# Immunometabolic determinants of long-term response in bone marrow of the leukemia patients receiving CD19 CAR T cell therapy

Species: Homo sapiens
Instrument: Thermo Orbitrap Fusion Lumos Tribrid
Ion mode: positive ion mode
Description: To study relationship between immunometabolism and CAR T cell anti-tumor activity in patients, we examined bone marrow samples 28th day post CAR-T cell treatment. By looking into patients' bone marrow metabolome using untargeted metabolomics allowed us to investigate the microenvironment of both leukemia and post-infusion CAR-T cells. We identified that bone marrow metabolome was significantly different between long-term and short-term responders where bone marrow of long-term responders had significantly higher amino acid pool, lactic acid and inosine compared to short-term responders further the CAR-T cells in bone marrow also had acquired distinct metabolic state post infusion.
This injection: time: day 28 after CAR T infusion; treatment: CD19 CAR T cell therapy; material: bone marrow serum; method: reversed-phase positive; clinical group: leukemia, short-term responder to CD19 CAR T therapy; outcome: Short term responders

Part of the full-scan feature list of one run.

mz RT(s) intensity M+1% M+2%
591.3175 524 1.1e7 37 -
158.1539 525 9.9e6 - -
355.2630 525 7.1e6 29 -
255.1775 526 6.9e6 - -
351.1723 526 5.3e8 44 -
701.3368 526 1.6e8 42 9
342.1669 526 3.1e7 47 -
723.3189 526 2.0e7 47 -
496.3398 526 1.9e7 30 6
522.3553 527 1.6e7 - -
414.3005 530 1.1e8 29 4
432.3109 530 4.3e7 29 4
450.3215 530 3.3e7 27 5
899.6349 530 9.5e6 62 -
472.3032 530 9.0e6 26 -
286.1439 540 4.4e7 18 -
376.2594 541 9.5e7 23 3
393.2861 541 2.4e7 21 -
421.3175 541 1.1e7 25 -
398.2414 541 7.0e6 23 -
209.1173 541 6.7e6 10 -
327.0083 544 7.0e6 10 109
424.3424 549 1.2e7 28 -
432.2382 554 1.1e7 24 4
415.2117 555 4.1e7 25 4
460.2695 555 1.4e7 31 6
437.1936 555 1.0e7 25 -
400.3422 558 1.2e7 26 -
748.5414 561 6.4e6 38 10
377.1665 561 6.4e6 29 6
426.3580 563 2.0e7 26 -
112.0179 563 6.0e6 - -
704.5154 563 7.4e6 37 12
660.4893 564 8.1e6 38 10
510.3555 564 6.5e6 28 -
357.2788 564 1.3e7 26 -
616.4630 568 8.2e6 32 8
595.4216 568 6.1e6 65 -
112.0179 569 7.5e6 - -
573.4084 569 6.9e6 57 -
572.4370 570 6.3e6 34 7
551.3955 572 7.8e6 53 -
529.3822 573 9.2e6 56 -
762.5574 574 9.4e6 40 11
507.3689 575 8.3e6 55 -
646.4553 575 7.3e6 67 -
624.4423 575 7.8e6 63 -
718.5311 576 8.8e6 39 11
485.3559 578 7.7e6 18 -
602.4293 579 8.9e6 63 -
674.5048 580 8.2e6 38 8
580.4162 581 9.7e6 59 -
463.3429 581 6.9e6 54 -
697.4894 581 6.1e6 79 -
542.3243 583 1.4e7 26 -
558.4029 583 1.0e7 57 -
675.4760 583 6.8e6 77 -
536.8917 583 6.4e6 33 -
630.4788 583 6.3e6 38 -
820.5990 585 8.5e6 41 16
536.3900 585 1.0e7 - -
653.4634 585 8.5e6 68 -
514.3768 587 9.5e6 55 -
431.3157 587 8.4e6 32 -
478.2929 587 6.8e6 - -
526.2929 587 1.9e7 32 5
631.4502 587 8.8e6 72 -
468.3085 588 1.6e7 24 4
112.0179 589 1.3e7 - -
776.5729 589 9.2e6 38 13
518.3241 589 1.4e7 29 -
726.5105 589 6.0e6 76 -
609.4371 590 1.1e7 60 -
492.3639 590 8.6e6 50 -
502.2930 591 5.5e7 29 5
587.4242 591 1.1e7 62 -
704.4971 591 7.0e6 79 -
732.5469 592 7.6e6 39 9
682.4842 593 8.0e6 73 -
478.2929 593 1.0e8 26 4
565.4109 594 1.1e7 55 -
660.4711 595 8.3e6 72 -
543.3979 597 9.6e6 59 -
638.4581 599 7.9e6 75 -
116.9619 599 6.1e6 - -
521.3847 599 7.9e6 56 -
834.6146 599 6.4e6 45 11
494.3242 600 3.3e7 28 -
100.5111 600 1.3e7 - -
616.4448 601 8.9e6 66 -
806.5694 602 1.1e7 - -
711.5051 602 6.1e6 67 -
568.3398 603 1.9e7 35 7
112.0179 603 1.4e7 - -
484.2542 603 6.0e6 27 -
313.2352 604 3.1e7 18 -
336.3110 604 1.8e7 20 -
594.4320 604 8.3e6 73 -
689.4919 604 6.6e6 73 -
291.2533 604 8.1e7 17 2
335.2793 604 5.9e7 20 2
352.3059 604 4.1e7 21 -
308.2799 604 3.9e7 18 -
357.2612 604 1.8e7 20 -
380.3371 604 1.4e7 22 -
116.9619 605 6.9e6 - -
572.4186 606 7.2e6 74 -
504.3086 606 6.9e6 25 -
112.0179 607 1.6e7 - -
157.9885 607 7.1e6 - -
667.4790 607 6.2e6 71 -
301.1331 609 8.3e6 51 -
550.4056 609 6.9e6 56 -
544.3398 609 1.3e8 31 6
300.6337 609 7.4e6 - -
645.4658 609 7.2e6 62 -
305.2689 611 1.2e7 18 -
322.2953 611 8.4e6 20 -
454.2929 612 1.7e7 26 5
100.5111 612 1.4e7 - -
140.9857 613 1.2e7 - -
116.9619 614 7.3e6 - -
112.0184 616 1.6e7 - -
288.6337 617 1.5e7 - -
305.2689 617 1.2e7 18 -
322.2954 617 8.7e6 - -
1039.6709 617 6.6e6 64 22
520.3397 618 3.9e8 29 5
782.5688 618 2.8e7 - -
289.1331 618 1.6e7 44 -
542.3217 618 1.5e7 26 -
548.7997 618 9.5e6 69 -
548.2997 618 8.3e6 - -
577.2579 618 7.5e6 32 -
760.5846 621 1.0e7 46 -
480.3085 621 3.3e7 26 -
783.5724 621 1.3e7 - -
701.5592 621 6.9e6 54 -
111.5191 622 2.0e7 - -
575.2557 622 9.5e6 51 -
124.0869 624 8.0e6 - -
112.0186 625 1.5e7 - -
112.0179 626 1.6e7 - -
100.0111 627 5.1e7 - -
116.9619 627 7.2e6 - -
524.3710 628 6.8e7 31 6
111.5191 631 2.1e7 7 -
112.0179 631 1.6e7 - -
116.9619 637 6.7e6 - -
140.9857 639 1.5e7 - -
269.0995 642 5.7e7 18 4
100.0115 645 3.3e7 - -
546.3554 647 1.7e7 33 6
111.5200 647 1.5e7 - -
124.0868 648 2.1e7 - -
637.3056 650 1.6e7 38 -
682.3631 650 7.0e6 39 -
496.3399 657 9.0e6 - -
100.5101 658 1.4e7 - -
139.9879 658 2.9e7 - -
124.0869 659 3.2e7 - -
235.6316 660 9.3e6 - -
190.9988 660 7.6e6 - -
359.7436 660 7.5e6 - -
111.0202 661 4.2e7 - -
185.9835 661 1.7e7 6 -
100.5099 661 1.6e7 - -
112.0179 661 1.6e7 - -
337.1672 661 1.2e7 - -
144.9568 661 7.9e6 - -
256.2635 663 1.0e7 18 -
141.9833 664 1.1e7 - -
532.2516 664 4.9e7 34 4
780.5532 665 8.9e6 54 -
524.3834 665 1.1e7 - -
331.2845 665 6.3e6 - -
359.7436 666 7.8e7 49 -
359.2443 666 3.7e7 - -
524.8824 666 3.2e7 65 -
353.2663 666 2.1e7 19 -
235.1325 666 1.9e7 - -
235.6317 666 1.6e7 42 -
313.2740 666 1.4e7 20 -
190.9988 666 1.1e7 - -
175.9547 666 6.7e6 - -
100.5100 668 1.5e7 - -
140.9857 668 1.1e7 - -
554.1759 671 1.5e7 49 31
371.1012 671 1.3e7 27 21
385.7595 671 8.4e6 59 -
355.0700 671 7.0e6 29 -
385.2598 671 6.1e6 - -
532.2517 673 9.1e7 37 6
112.0179 673 1.5e7 - -
100.5099 673 1.5e7 - -
561.4126 673 8.5e6 32 -
521.4200 674 1.2e7 35 6
184.9856 675 1.3e7 - -
563.4281 676 1.5e7 35 -
469.3888 676 1.2e7 30 -
140.9857 676 9.4e6 - -
140.9857 679 9.2e6 - -
124.0868 680 3.0e7 - -
140.9857 681 7.8e6 - -
469.3887 681 6.0e6 23 -
563.4281 681 1.9e7 34 -
100.5099 681 1.0e7 - -
124.0868 683 9.6e6 - -
550.6287 685 8.6e6 43 8
615.4595 686 8.9e6 42 -
563.4282 686 8.7e6 33 -
123.0804 688 6.0e6 - -
100.5100 688 1.1e7 - -
144.9821 688 9.7e6 - -
124.0869 689 3.3e7 6 -
112.0179 690 8.7e6 - -
100.5099 690 7.7e6 - -
585.2706 695 5.1e7 38 8
299.1393 695 3.1e7 19 -
583.2554 695 6.4e6 - -
584.2631 695 1.8e7 - -
563.4284 697 6.9e6 38 -
141.9833 697 6.0e6 - -
381.2976 698 1.6e7 21 -
566.9295 698 9.7e6 61 -
124.0869 699 2.2e7 - -
387.7752 699 1.4e7 56 -
341.3050 699 7.6e6 24 -
387.2756 699 8.2e6 - -
628.1949 701 2.1e7 54 37
656.2264 701 6.0e6 57 43
122.0964 702 6.0e6 - -
617.4752 706 1.1e7 37 -
122.0964 708 7.2e6 - -
144.9822 718 1.3e7 - -
146.9803 718 6.4e6 - -
504.3600 720 6.3e6 28 -
122.0964 720 7.0e6 - -
100.0111 723 6.6e6 - -
122.0964 724 7.0e6 - -
111.0202 727 7.7e6 - -
619.4907 727 9.0e6 - -
122.0964 729 7.0e6 - -
663.4539 733 9.0e7 44 11
708.5114 733 8.8e7 48 12
680.4800 733 1.6e7 47 13
685.4354 733 9.2e6 - -
607.3912 733 6.5e6 43 11
702.2136 735 1.4e7 69 49
122.0964 736 7.0e6 - -
122.0964 738 7.4e6 - -
124.0869 739 4.4e7 - -
122.0964 742 7.5e6 - -
124.0869 744 1.5e8 7 -
338.3418 744 1.4e7 23 4
122.0964 745 7.2e6 - -
122.0964 749 6.9e6 - -
537.5353 753 7.7e6 37 6
122.0964 753 6.9e6 - -
124.0869 758 2.8e7 - -
369.3515 761 8.3e6 - -
619.4908 763 6.4e6 44 11
123.0804 763 6.1e6 - -
122.0964 776 1.1e7 8 -
247.1667 776 1.1e7 14 -
124.0757 777 1.1e7 - -
194.1176 777 6.2e6 - -
125.9718 778 1.1e7 - -
117.9590 778 8.3e6 - -
156.9904 779 1.5e7 - -
108.5175 779 7.7e6 - -
139.9879 779 9.0e8 4 40
184.9857 779 4.8e8 5 41
100.5098 779 2.7e8 1 5
140.9956 779 1.4e8 5 42
143.9589 779 1.2e8 4 36
291.8900 779 3.9e7 - -
161.9695 779 3.4e7 - -
116.9718 779 3.2e7 - -
188.9786 779 2.6e7 - -
332.9164 779 1.6e7 - -
142.9836 779 1.3e7 - -
145.9804 779 1.3e7 - -
163.9650 779 1.2e7 - -
114.0165 779 1.0e7 - -
144.9887 779 8.8e6 - -
295.8821 779 8.3e6 - -
190.9781 779 8.0e6 - -
309.9005 779 8.0e6 - -
127.9677 779 6.8e6 - -
147.9519 779 6.3e6 - -
111.0202 780 6.3e8 1 6
100.5098 780 3.1e8 1 4
112.0178 780 2.4e8 - -
292.8878 780 1.1e8 - -
111.5217 780 5.9e7 - -
115.9640 780 5.5e7 2 40
333.9142 780 4.9e7 - -
101.5086 780 4.7e7 - -
143.9808 780 4.6e7 - -
294.8833 780 4.0e7 - -
165.9909 780 2.9e7 6 30
207.0175 780 2.8e7 9 39
310.8983 780 2.1e7 - -
335.9099 780 1.9e7 - -
125.9722 780 1.9e7 - -
100.9566 780 1.8e7 - -
156.9906 780 1.7e7 - -
412.8236 780 7.5e6 - -
138.9801 780 7.5e6 - -
117.9797 780 7.1e6 - -
312.8938 780 6.5e6 - -
296.8808 780 6.4e6 - -
414.8193 780 6.3e6 - -
100.0112 780 5.8e8 - -
116.9619 780 9.5e7 3 15
293.8856 780 9.3e7 - -
157.9885 780 5.9e7 5 -
162.9674 780 2.0e7 - -
166.9888 780 2.0e7 - -
101.0115 780 1.7e7 - -
208.0153 780 1.3e7 - -
101.0100 780 1.1e7 - -
158.9860 780 6.8e6 - -
140.9857 781 2.1e8 6 1
111.5191 781 1.8e8 11 2
334.9120 781 1.5e8 5 -
144.9568 781 1.4e8 - -
141.9935 781 3.6e7 7 -
100.9669 781 2.6e7 - -
413.8216 781 8.7e6 - -
665.6734 781 6.4e6 - -
185.9835 782 2.0e8 5 -
311.8962 782 3.1e7 - -
666.6714 783 6.3e6 - -
264.1595 784 8.0e7 16 2
112.5196 784 8.0e6 - -
125.9862 786 1.3e7 - -
100.5110 786 9.1e7 - -
100.5129 786 1.6e7 - -
100.0138 786 1.3e7 - -
102.0338 787 9.2e6 - -
274.9149 787 8.8e6 - -
167.0128 787 8.6e6 - -
349.1076 787 7.9e6 55 -
348.6083 787 7.9e6 - -
780.5533 787 6.7e6 - -
783.5723 787 6.0e6 34 -
297.1469 788 1.9e7 - -
144.9821 788 7.2e6 - -
267.6470 788 1.4e7 27 -
297.6462 789 2.9e7 41 -
306.1522 789 7.3e6 - -
782.5686 789 1.3e7 - -
101.5087 789 7.2e6 - -
524.7995 791 8.1e6 64 -
496.3399 791 2.8e8 28 5
518.3217 793 7.4e6 30 -
522.3553 800 4.2e7 28 -
110.0200 810 8.4e6 - -
113.9637 812 3.8e7 2 -
141.9586 812 1.5e7 3 -
154.9903 812 1.5e7 2 -
182.9852 812 1.1e7 4 -
169.9773 812 1.0e7 - -
186.9563 813 1.3e7 - -
137.9874 814 6.5e6 - -
282.9105 822 6.1e6 - -
258.8867 830 8.2e6 13 3
158.9613 836 4.1e7 3 1
128.9507 839 9.1e6 - -
113.9637 840 1.5e7 - -
113.9637 844 1.4e7 - -
162.9981 846 6.6e6 - -
190.9931 848 6.9e6 - -
113.9636 849 1.2e7 - -
113.9636 853 1.1e7 - -
113.9637 872 8.5e6 - -
113.9637 877 7.8e6 - -
113.9638 890 6.6e6 - -
139.9822 892 2.3e7 - -
